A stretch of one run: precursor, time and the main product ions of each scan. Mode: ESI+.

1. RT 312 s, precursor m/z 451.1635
strong (>30%): 387.1595 395.0712 433.1463
weak (<5%): 331.1404 339.0140 377.1645

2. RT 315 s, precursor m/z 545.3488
strong (>30%): 199.1154 444.8166 449.9267 478.3490 489.1677 527.6236
medium (5-30%): 178.1706 183.7879 354.1091 355.2599 357.2099 393.4831 404.4165 456.2150 485.1062 488.2625 517.2834 522.8545

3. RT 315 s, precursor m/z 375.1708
strong (>30%): 263.0466 319.1090 375.1720

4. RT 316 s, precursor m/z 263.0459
strong (>30%): 245.1728
medium (5-30%): 81.0971 109.1429 120.9835 141.0554 149.1668 165.0556 179.2056 189.0668 227.1895 246.1688
weak (<5%): 105.0092 123.0565 135.1064 151.1092 187.1162 193.2321 217.1899

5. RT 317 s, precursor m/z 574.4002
strong (>30%): 487.3322 507.4887
medium (5-30%): 121.0602 243.2798 252.1178 277.2741 291.2218 368.2047 385.4754 425.2676 488.3856 508.1512 514.8080 517.9379 539.2750 556.3979 557.2316 564.9361

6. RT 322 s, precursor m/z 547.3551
strong (>30%): 479.0688 487.1123 529.3253 530.3369
medium (5-30%): 323.1787 325.1255 448.8178 472.9409 488.3218 491.1361 503.2032 528.5522 536.0543 538.1140
weak (<5%): 281.1033 411.2162 511.0174 512.4504

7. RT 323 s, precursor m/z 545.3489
strong (>30%): 478.4639
medium (5-30%): 269.1938 283.3312 433.1090 463.1265 472.5395 485.2576 487.5045 524.1580 527.4763
weak (<5%): 234.8448 239.2146 333.2414 471.3900 489.2253 511.3447 528.2183 545.3477

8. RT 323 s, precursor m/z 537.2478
strong (>30%): 369.1823
medium (5-30%): 181.0256 447.1699 479.1953
weak (<5%): 96.8773 125.8277 163.0975 216.1116 249.1114 314.2451 328.2405 389.7508 416.0558 517.2591

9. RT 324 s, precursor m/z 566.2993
strong (>30%): 369.1819
medium (5-30%): 181.0259 447.1688 486.7697
weak (<5%): 217.0855 234.9578 303.9958 359.8956 400.3348 525.2470 543.2553

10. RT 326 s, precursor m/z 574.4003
strong (>30%): 487.2441 488.3535 507.4869 539.2308 556.8574
medium (5-30%): 172.0890 254.1063 339.3369 344.2935 390.7286 423.2801 430.2857 435.2445 471.1721 514.0310 518.2843 557.4951 565.9432

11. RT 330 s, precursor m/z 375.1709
strong (>30%): 263.0468 319.1092 375.1721

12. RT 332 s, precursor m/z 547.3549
strong (>30%): 487.2379 488.3073 529.3591 530.3306
medium (5-30%): 285.0127 334.0399 399.1568 431.1874 447.2234 448.9297 450.0758 486.5149 489.3112 511.3043 528.2578
weak (<5%): 427.2035 460.6534 532.4452

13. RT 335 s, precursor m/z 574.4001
strong (>30%): 477.1016 487.1613 488.2188
medium (5-30%): 296.2082 333.9146 431.2365 471.1132 473.9775 482.0177 489.3123 507.8893 516.4929 517.6119 533.2094 556.2536 559.3856 565.2567 565.8661

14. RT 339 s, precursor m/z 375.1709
strong (>30%): 263.0466 319.1090 375.1719

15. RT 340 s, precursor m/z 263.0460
strong (>30%): 245.1280
medium (5-30%): 95.0518 105.0453 137.0336 151.1210 163.1493 180.9805 189.0837 203.0896
weak (<5%): 107.0032 135.0520 149.1842 158.8610 165.0731 175.1307 179.2168 217.0010 246.1935

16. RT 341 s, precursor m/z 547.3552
strong (>30%): 487.1982 529.3774 530.3000
medium (5-30%): 284.9437 372.3192 449.0316 459.3278 483.4772 488.1925 503.3015 511.4257 528.4082 538.5919
weak (<5%): 255.2333 431.2553 447.0779 473.2650 489.1053

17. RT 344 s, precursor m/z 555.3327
strong (>30%): 487.1963 537.3951 538.3220 546.6554
medium (5-30%): 122.9491 435.2686 455.2130 457.1589 465.3883 481.0990 495.1884 497.2397 509.2084 511.3021 519.4644 526.1304 531.2753 536.4001

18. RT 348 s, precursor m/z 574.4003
strong (>30%): 431.1990 487.1656 556.3987
medium (5-30%): 273.1039 310.2458 351.1524 367.3428 381.1152 432.2024 451.3578 488.1470 493.1954 502.9892 511.5334 515.1140 517.8760 524.3495 555.4387

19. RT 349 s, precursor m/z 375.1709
strong (>30%): 263.0467 319.1091 375.1721

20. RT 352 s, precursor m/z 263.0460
strong (>30%): 245.1344
medium (5-30%): 135.0380 151.1159 163.0975 164.9167 179.0593 203.0582 217.0818 221.0878 231.1231
weak (<5%): 95.0565 109.0836 149.0085 161.1441 171.1419 187.2218 205.1444 227.2617

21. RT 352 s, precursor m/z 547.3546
strong (>30%): 487.1582 530.2344
medium (5-30%): 291.1870 488.2192 511.2010 529.3250 538.2516
weak (<5%): 174.9765 279.2197 417.2318 418.1503 427.1412 432.3372 433.2692 448.8803 481.4043 515.2939 528.5409

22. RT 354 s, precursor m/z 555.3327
strong (>30%): 537.3737 538.3904 547.1696
medium (5-30%): 195.0703 251.2065 309.2198 383.2712 406.2576 408.4401 423.3203 451.1720 455.4034 465.3966 487.4006 491.4264 494.7066 495.3809 536.2787

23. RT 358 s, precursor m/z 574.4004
strong (>30%): 487.2985 488.3928
medium (5-30%): 341.2420 346.8896 417.2542 441.2405 467.3247 511.2950 528.9886 539.3765 555.3362 557.0413
weak (<5%): 293.2128 367.3541 431.2693 445.1873

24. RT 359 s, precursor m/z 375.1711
strong (>30%): 263.0468 319.1092 375.1721

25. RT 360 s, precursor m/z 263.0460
strong (>30%): 97.1081 149.1124 164.1782 165.1447 181.0265 183.0771 205.1270 221.0780 227.0683 231.1833
medium (5-30%): 109.1323 121.1175 139.1837

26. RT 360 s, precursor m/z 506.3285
strong (>30%): 376.1735 377.1782 432.2358 433.2404 489.3034
medium (5-30%): 184.0724 375.1664
weak (<5%): 156.9733 159.1445 167.2190 190.1340 262.2286 263.1168 272.0806 344.8904 411.1843 417.3888

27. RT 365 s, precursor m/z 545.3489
strong (>30%): 498.3525 527.3359
medium (5-30%): 211.2206 283.8624 325.1992 337.3868 342.2227 377.4310 385.3750 453.3480 484.2704 503.0858 513.6090 528.3525
weak (<5%): 221.1460 269.0743 489.2287

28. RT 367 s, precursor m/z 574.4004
strong (>30%): 481.0733 481.8209
medium (5-30%): 472.6683 501.3317 557.2768
weak (<5%): 197.1363 295.0312 403.3477 428.1370 438.9954 466.5588 468.2583 488.2360 507.3307 511.2993 539.4584 555.4828 556.2391

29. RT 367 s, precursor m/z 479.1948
strong (>30%): 423.1308
medium (5-30%): 339.1621 369.1855 447.1330
weak (<5%): 163.0258 179.0842 193.0603 283.0789 367.0325 391.1286 424.0483 449.2384

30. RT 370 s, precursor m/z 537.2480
strong (>30%): 479.1350 519.3680
medium (5-30%): 281.1888 313.1887 340.2504 343.1154 435.0698 435.7025 477.2528 501.3738 504.1326 518.3561 520.2508 528.1268
weak (<5%): 184.0771 444.1983 475.2763 528.9521

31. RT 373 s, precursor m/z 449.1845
strong (>30%): 242.9282
medium (5-30%): 146.9069 285.0344 392.0302 393.0168 417.0397
weak (<5%): 116.9754 150.9722 164.9236 210.8865 212.9170 229.0060 242.0177 361.0096 371.1948 391.0595 419.0222 431.2226

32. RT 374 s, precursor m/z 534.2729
strong (>30%): 516.3973 517.2155
medium (5-30%): 253.1835 337.3249 433.3075 446.2850 447.2763 448.9434 471.1662 473.4322 475.2665 476.2448 488.4202 489.3085 498.4071 499.3931 515.4346 525.4601

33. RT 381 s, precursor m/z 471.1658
strong (>30%): 452.3248 453.3440
medium (5-30%): 104.0683 184.0141 185.0484 191.0846 208.1371 301.3031 353.2426 407.2849 424.3411 425.4152 427.4232 434.3731 435.4025 441.1595 443.3956 461.9870

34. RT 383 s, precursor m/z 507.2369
strong (>30%): 400.0043 414.7235
medium (5-30%): 371.1544 400.7309 406.2317 447.2879 449.2126 488.3326 489.2691 490.3196
weak (<5%): 184.0319 191.1692 387.1454 419.1773 461.4458 470.4043 471.3896 498.7074

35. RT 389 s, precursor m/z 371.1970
strong (>30%): 158.9421 215.0273
medium (5-30%): 83.0653 100.9953 164.9943 211.0482 315.1367
weak (<5%): 151.0833 215.8716 271.1672 353.2505

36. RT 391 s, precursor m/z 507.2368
strong (>30%): 146.9817
medium (5-30%): 184.0735 361.2730 383.2550 507.2438
weak (<5%): 119.0874 133.0857 167.8558 203.1779 251.8379 256.0073 276.2551 280.1497 288.3356 317.7931 351.0343 362.2505

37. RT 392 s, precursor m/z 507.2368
strong (>30%): 383.1745 498.8832
medium (5-30%): 146.8599 414.6791 447.1410 483.6833 488.4885 489.2551 490.1860
weak (<5%): 184.1179 361.4363 365.0696 371.0580 433.1890 458.8503 463.3749 475.3047 497.9233

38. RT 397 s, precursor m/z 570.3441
strong (>30%): 551.3199 552.3044
medium (5-30%): 184.0228 185.0144 509.1606 553.3672
weak (<5%): 186.0237 371.3067 550.3663

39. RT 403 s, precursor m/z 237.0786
strong (>30%): 104.0109 219.1107
medium (5-30%): 159.0586 163.0887 167.1394 171.1152 177.1245 179.0780 201.1595 209.1208 218.0643
weak (<5%): 99.1183 109.0631 137.1114 172.1209 175.1001 194.9827 205.0694

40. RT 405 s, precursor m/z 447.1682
strong (>30%): 258.9356 334.9580 336.0402 390.9864 392.1003 430.2586
medium (5-30%): 176.9270 208.9750 210.0286 215.1528 216.1011 222.9483 223.9620 272.1960 278.9505 280.0272 412.3122 429.2314

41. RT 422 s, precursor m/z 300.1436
strong (>30%): 281.2386 282.2393 283.2830
medium (5-30%): 86.1004 98.0024 111.0574 120.9127 123.0426 168.0824 173.0774 179.1666 184.0007 193.1810 203.0651 216.2410 225.2002 258.3110 259.3253

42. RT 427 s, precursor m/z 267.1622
strong (>30%): 249.1415
medium (5-30%): 109.0989 111.0644 169.0471 177.1151 191.1698 193.0626 203.2100 207.1261 208.0255 209.1854 211.0093 221.1533 225.0804 231.1497 250.2413
weak (<5%): 161.1675 185.1161

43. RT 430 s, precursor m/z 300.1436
strong (>30%): 128.9581 198.7975 240.1313 242.0722 282.0847 283.1140
medium (5-30%): 72.0727 110.0921 119.0397 137.1247 182.0563 189.1364 212.1003 223.2323 228.2163 254.2707 258.1776 262.2904

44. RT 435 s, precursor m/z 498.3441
strong (>30%): 184.0162 185.0266 480.2753
medium (5-30%): 186.0219 479.2674
weak (<5%): 124.8843 478.3157

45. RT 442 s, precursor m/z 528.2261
strong (>30%): 96.0805
medium (5-30%): 184.0732 469.2700 528.2271
weak (<5%): 104.1068 124.9996 163.0156 181.0261 378.2188 387.2891 433.1538

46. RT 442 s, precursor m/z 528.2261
strong (>30%): 183.9949 378.2143 387.2103 469.2064 472.0618 510.2843
medium (5-30%): 241.0583 271.2356 322.1835 377.1059 433.0822 448.2837 509.5198 511.2960
weak (<5%): 335.1904 430.2603 466.2790 470.2411

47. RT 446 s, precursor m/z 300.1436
strong (>30%): 254.3087
medium (5-30%): 114.0572 282.2470 283.2383 284.0475
weak (<5%): 90.0982 109.1252 113.1517 168.1076 197.1729 198.1277 212.0153 244.1622 245.1408 254.9962 265.1399 268.2338 270.0955

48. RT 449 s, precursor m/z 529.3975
strong (>30%): 184.0139 512.3609
medium (5-30%): 185.0103 511.4820
weak (<5%): 124.9045

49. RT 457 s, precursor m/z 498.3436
strong (>30%): 480.2979
medium (5-30%): 104.0339 184.0344 185.0437 186.0379 479.3096
weak (<5%): 105.0433 478.3190

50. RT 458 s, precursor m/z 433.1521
strong (>30%): 335.1049 377.0084
medium (5-30%): 215.0923 223.0405 244.9488 271.1996 279.0449 320.9399 415.2825
weak (<5%): 147.0066 159.0431 187.0539 205.0822 226.9836 322.1824 322.9808 377.9947 414.3331

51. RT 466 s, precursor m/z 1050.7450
strong (>30%): 522.3030 529.3676
medium (5-30%): 504.3082 511.4366 536.3154 543.3648 625.3867 632.4597
weak (<5%): 523.3430 528.4902 631.8481 991.7356

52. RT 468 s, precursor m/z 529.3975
strong (>30%): 104.1068 184.0731
medium (5-30%): 105.1100 185.0767 512.3917
weak (<5%): 124.9996 258.1096 347.3363

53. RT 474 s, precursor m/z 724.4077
strong (>30%): 637.2369 638.3201
medium (5-30%): 365.3404 611.3234 659.3240 660.1853 665.5233 668.6524 677.4641 680.2571 687.3619 688.5322 707.5993
weak (<5%): 300.3696 424.4374 607.1489 634.9438 706.3969

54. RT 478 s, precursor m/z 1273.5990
strong (>30%): 581.2427
medium (5-30%): 337.0215 393.0846 525.1853 637.3027
weak (<5%): 143.9843 145.1746 187.0213 223.1392 327.1750 469.0935 478.8900 532.2093 603.5563 605.9286 974.3603 1192.5807 1208.1014

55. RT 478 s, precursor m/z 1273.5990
strong (>30%): 581.1481 637.2074
medium (5-30%): 525.1041
weak (<5%): 469.0213

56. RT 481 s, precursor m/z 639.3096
strong (>30%): 583.2479
medium (5-30%): 394.0894 395.0912 526.1836 527.1855 582.2457 639.3116
weak (<5%): 337.0234 338.0265 339.0284 393.0865 470.1235 471.1231 525.1747 581.2416

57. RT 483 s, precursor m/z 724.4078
strong (>30%): 205.1034 318.0779 322.9990 434.5269 570.2734 637.1620 638.3124 659.2718 664.4919 665.5003 668.1822 684.2983 696.2731 706.4785 707.5582
medium (5-30%): 533.4655 648.3851 677.6286

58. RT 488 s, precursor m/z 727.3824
strong (>30%): 613.2682 669.3311
medium (5-30%): 369.1825 727.3843
weak (<5%): 159.8693 215.0971 222.8043 282.0533 294.1640 430.0263 444.4750 516.4863 557.2130 680.2082 713.0812

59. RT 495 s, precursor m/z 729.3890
strong (>30%): 670.3510 671.3024
weak (<5%): 631.3622 644.2955 669.3763 711.3425

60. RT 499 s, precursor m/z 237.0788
strong (>30%): 219.1820
medium (5-30%): 104.0934 123.0719 177.1276 179.1426
weak (<5%): 105.1328 107.1116 109.1213 111.1097 135.0285 136.9261 159.1971 163.2009 165.1471 175.1397 180.0950 195.1189 209.2290

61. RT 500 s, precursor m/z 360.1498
strong (>30%): 283.0641
medium (5-30%): 120.0054 151.0808 155.0820 277.0434 281.1896 343.2713 343.7989

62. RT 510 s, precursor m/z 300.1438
strong (>30%): 282.1744 283.0846
medium (5-30%): 222.1880 223.1168 240.1251 241.2066 243.3067 254.1974 264.0411
weak (<5%): 124.0860 137.0807 199.0865 215.0697 259.0083 265.1823 268.1604 277.0478 284.9337

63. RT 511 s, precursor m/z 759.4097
strong (>30%): 401.2084 701.3570
medium (5-30%): 184.0732 241.0624 245.0938
weak (<5%): 185.0774 189.0323 281.0501 282.0544 297.1252 301.1554 315.1350 345.1446 371.1973 645.2964 661.4399

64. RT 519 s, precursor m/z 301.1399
strong (>30%): 301.1427
weak (<5%): 240.2319 245.0784

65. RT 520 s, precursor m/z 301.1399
strong (>30%): 240.1614
medium (5-30%): 134.9243 155.0667 213.1636 243.0715 245.1148 272.2404 273.3358 283.1750 284.1172
weak (<5%): 88.0227 97.0397 163.9310 203.2617 217.1034 237.2603 255.1400 257.2418

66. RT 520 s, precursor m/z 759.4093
strong (>30%): 184.0732 283.2628 401.2083 701.3578
medium (5-30%): 245.0933 284.2662 371.1989
weak (<5%): 133.0863 197.1227 241.0620 282.0509 403.0648 421.1155 441.0705 442.3695 661.4350 742.3336 751.9480

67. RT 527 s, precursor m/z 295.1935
strong (>30%): 277.2374
medium (5-30%): 111.0510 123.1343 137.0902 149.0880 165.0544 209.0778 221.2007 235.0712 237.2261 239.2589 241.1237 249.2571 253.2327 259.2991 263.3023 267.2615 278.2962

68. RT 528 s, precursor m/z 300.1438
strong (>30%): 283.1479
medium (5-30%): 209.2027 218.1629 242.1467 245.2961 254.1905 282.2746
weak (<5%): 90.0601 136.0428 181.0887 195.1937 217.1937 230.0966 235.8693 237.0363 239.2364 255.2541 280.8051

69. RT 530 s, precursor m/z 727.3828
strong (>30%): 669.3450 709.5854
medium (5-30%): 313.0637 439.3078 451.3074 461.3322 491.5922 547.3200 557.5043 606.4705 616.0164 626.6115 629.4899 642.3380 653.3080 667.3654 682.8572 697.3886

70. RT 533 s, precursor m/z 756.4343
strong (>30%): 669.3113
medium (5-30%): 538.3867 613.3405 658.4828 668.6497 671.2123 674.3075 696.5072 697.5637 698.4538 712.9082 713.6616 720.3455 737.6915 738.5503
weak (<5%): 635.3561 693.3282 739.6088

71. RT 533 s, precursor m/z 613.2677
strong (>30%): 313.1196 557.2057
medium (5-30%): 181.0260 189.0311 227.0467 245.0936 283.1091 369.1823 501.1438 613.2678
weak (<5%): 175.0152 239.0466 241.0625 257.0575 297.1248 327.1354 353.1872 383.1979

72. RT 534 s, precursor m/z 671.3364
strong (>30%): 370.1853 371.1878 559.2118 615.2742 671.3354
medium (5-30%): 181.0260 283.1081 284.1121 313.1192 314.1226 315.1258 369.1823 558.2085 614.2711
weak (<5%): 182.0292 189.0309 245.0939 246.0971

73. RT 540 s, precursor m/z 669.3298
strong (>30%): 369.1823 557.2058 613.2680 669.3294
medium (5-30%): 181.0259 245.0936 283.1090 313.1196
weak (<5%): 189.0313 195.0415 227.0462 241.0634 257.0578 295.1099 339.1724 353.1862 383.1974 501.1431

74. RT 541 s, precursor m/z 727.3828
strong (>30%): 327.2481 668.3972 669.2736
medium (5-30%): 371.2107 515.3765 546.2744 547.3953 579.2924 586.7573 623.4757 642.3249 643.0288 664.3593 667.3644 683.4143 708.4688 709.3758 722.0524

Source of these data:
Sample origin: Homo sapiens
MS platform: LTQ Velos ETD
Run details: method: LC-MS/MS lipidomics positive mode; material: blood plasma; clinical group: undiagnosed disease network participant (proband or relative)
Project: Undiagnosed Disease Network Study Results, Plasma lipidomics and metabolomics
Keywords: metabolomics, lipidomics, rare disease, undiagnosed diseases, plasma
